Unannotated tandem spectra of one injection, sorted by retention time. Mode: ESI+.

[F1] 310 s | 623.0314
strong (>30%): 477.9852 540.0042 623.0320
medium (5-30%): 133.0612 331.9429 351.9507 393.9622 413.9712 415.9662 455.9823 475.9882 541.0087 558.0146 620.3124
weak (<5%): 277.2043 289.9330 290.9175 291.9268 353.9464 354.9290 373.9636 457.9804

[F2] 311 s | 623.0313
strong (>30%): 477.9840 540.0035 623.0317
medium (5-30%): 289.9328 331.9426 351.9508 393.9645 413.9710 415.9668 455.9851 475.9903 478.9866 541.0024 558.0137
weak (<5%): 269.9242 353.9464 365.1280

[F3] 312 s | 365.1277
strong (>30%): 365.1250
medium (5-30%): 85.0729 104.9714 152.0338 243.0858 363.2892
weak (<5%): 93.0442 95.0577 105.0412 131.0604 133.0778 146.0049 163.0543 166.0674 169.0782 203.0323 363.1380

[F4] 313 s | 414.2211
strong (>30%): 119.0597 135.0565
medium (5-30%): 107.0580 120.0629 129.0308
weak (<5%): 133.0387 136.0568

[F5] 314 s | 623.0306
strong (>30%): 477.9843 540.0032 623.0320
medium (5-30%): 269.9234 289.9270 331.9428 353.9450 393.9613 413.9686 415.9636 455.9811 475.9906 541.0052 558.0151
weak (<5%): 311.9353 351.9510 395.9631

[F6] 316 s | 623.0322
strong (>30%): 477.9857 540.0040 623.0303
medium (5-30%): 321.2298 322.2349 331.9449 351.9485 352.9377 393.9638 411.9784 413.9712 415.9631 455.9855 457.9791 475.9890 541.0104 558.0163
weak (<5%): 204.9561 329.9468 353.9495 395.9597 416.9478

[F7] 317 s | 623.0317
strong (>30%): 477.9847 540.0032 623.0317
medium (5-30%): 331.9438 393.9649 413.9694 415.9669 455.9821 475.9909 541.0062 558.0157
weak (<5%): 289.9312 333.9435 351.9561 373.9573 457.9807

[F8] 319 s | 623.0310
strong (>30%): 540.0040 623.0317
medium (5-30%): 331.9442 351.9485 393.9652 413.9726 415.9673 455.9818 475.9914 477.9846 541.0036 558.0156 619.4059 620.4056
weak (<5%): 125.9662 291.9251 373.9560 457.9804 478.9861 621.4057

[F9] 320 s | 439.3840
strong (>30%): 380.3083 439.3837
medium (5-30%): 97.0727 116.0441 135.0930 191.0878 227.1845 265.2390 336.3159 381.3112 437.3182
weak (<5%): 83.0551 121.0750 334.3004

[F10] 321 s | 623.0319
strong (>30%): 477.9864 540.0045 558.0159 623.0308
medium (5-30%): 289.9313 331.9453 353.9436 393.9655 413.9712 415.9673 455.9809 457.9809 475.9891 541.0103
weak (<5%): 125.9670 333.9383 395.9601 478.9716 494.0022

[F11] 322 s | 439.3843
strong (>30%): 227.1852 380.3076 439.3831
medium (5-30%): 116.0447 121.0768 135.0928 140.0437 191.0887 228.1881 265.2376 336.3161 381.3104 437.1865
weak (<5%): 83.0564 95.0572 97.0728 107.0582 282.2668 334.2996

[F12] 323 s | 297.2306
strong (>30%): 95.0566 183.1183
medium (5-30%): 69.0382 79.0243 81.0401 83.0550 93.0414 97.0375 107.0599 109.0746 113.0332 119.0584 121.0751 135.0930 149.1112 153.1057 169.1372 184.1208 251.2231 279.2168
weak (<5%): 67.0220 261.2073

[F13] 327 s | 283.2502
strong (>30%): 79.0221 81.0385 93.0411 95.0576 97.0359 105.0168 107.0594 121.0777 135.0927 163.1289
medium (5-30%): 91.0247 109.0741 111.0528 135.0069 150.0744 152.0328 181.0573 240.2552

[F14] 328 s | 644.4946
strong (>30%): 89.0304 133.0612 177.0924 459.2739
medium (5-30%): 221.1228 371.2193 460.2790 644.4977
weak (<5%): 134.0651 265.1487 327.1921

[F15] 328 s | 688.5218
strong (>30%): 89.0305 133.0624 177.0922 503.3018
medium (5-30%): 107.0427 134.0633 140.0474 145.0235 178.0954 221.1209 343.2133 365.0966 397.2390 504.3105 527.1575 685.3691 686.9384 688.5208
weak (<5%): 84.9994 127.0189 131.0483

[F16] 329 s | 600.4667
strong (>30%): 89.0309 133.0616 177.0923 415.2484
medium (5-30%): 134.0666 221.1216 416.2516 600.4710
weak (<5%): 327.1915

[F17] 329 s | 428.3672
strong (>30%): 87.0157 146.0953 428.3657
medium (5-30%): 86.0662 97.0731 107.0596 121.0775 130.0235 132.0771 135.0561 140.0469 153.1046 174.1212 209.1190 209.1771 211.1301 248.9764 256.2533 309.2711 324.3156

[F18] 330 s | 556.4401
strong (>30%): 89.0303 133.0620 177.0915 371.2187
medium (5-30%): 327.1904 372.2258
weak (<5%): 134.0655 221.1240 239.1326

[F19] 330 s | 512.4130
strong (>30%): 89.0304 133.0618 177.0915 327.1892
medium (5-30%): 134.0656 221.1225 239.1344 283.1621 328.1951
weak (<5%): 178.0937

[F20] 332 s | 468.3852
strong (>30%): 89.0305 133.0621 177.0913 283.1607
medium (5-30%): 120.0575 134.0661 137.0361 178.0961 195.0999 239.1328 284.1646 305.1465 343.2131 369.2841
weak (<5%): 140.0462 151.0858 159.0931 465.3113 466.2956

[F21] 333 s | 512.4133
strong (>30%): 509.2772 510.2798
medium (5-30%): 453.2119
weak (<5%): 89.0307 140.0433

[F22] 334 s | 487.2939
strong (>30%): 263.0333 319.0985 375.1642
medium (5-30%): 264.0376 320.1038 376.1670 431.2273

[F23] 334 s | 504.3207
strong (>30%): 319.0987 375.1638
medium (5-30%): 263.0335 320.1031 321.2306 376.1666 431.2274 432.2341 487.2917
weak (<5%): 377.1696

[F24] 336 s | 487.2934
strong (>30%): 263.0336 319.0975 375.1636
medium (5-30%): 140.0448 145.0262 264.0366 320.1061 343.2141 344.2195 376.1665 431.2270 485.3244
weak (<5%): 129.0798 174.9771

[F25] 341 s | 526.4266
strong (>30%): 365.0968
medium (5-30%): 84.0473 85.0713 145.0233 214.9951 239.1832 293.1645 347.0838 524.3411

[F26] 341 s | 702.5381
strong (>30%): 89.0302 133.0614 177.0930 503.3017
medium (5-30%): 117.0656 134.0654 175.0761 221.1214 265.1522 504.3055 702.5362
weak (<5%): 178.0977 233.1557 365.0928 459.2701

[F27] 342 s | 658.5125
strong (>30%): 89.0306 133.0618 177.0921 459.2743
medium (5-30%): 90.0350 178.0953 221.1213 460.2762 658.5137
weak (<5%): 134.0644 371.2227 415.2421

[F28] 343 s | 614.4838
strong (>30%): 89.0304 133.0620 177.0931 415.2484
medium (5-30%): 134.0649 221.1219 416.2503
weak (<5%): 178.0970 327.1903 371.2200

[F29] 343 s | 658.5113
strong (>30%): 89.0303 133.0623 177.0921 459.2738
medium (5-30%): 87.0139 90.0334 134.0648 175.1125 178.0954 221.1204 239.1343 317.1964 365.0938 371.2214 415.2448 460.2776 658.5096
weak (<5%): 135.0643 175.0770

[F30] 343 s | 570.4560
strong (>30%): 89.0306 133.0622 177.0918 371.2192
medium (5-30%): 134.0656 221.1212 283.1647 327.1882 372.2216
weak (<5%): 101.0307

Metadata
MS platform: impact HD
This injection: method: C18 reversed phase, positive ESI, Q-TOF (impact HD); run type: medium control; extract: 50% methanol in water; medium: ISP2 agar
Dataset: Amycolatopsis sp AA4 - small dataset
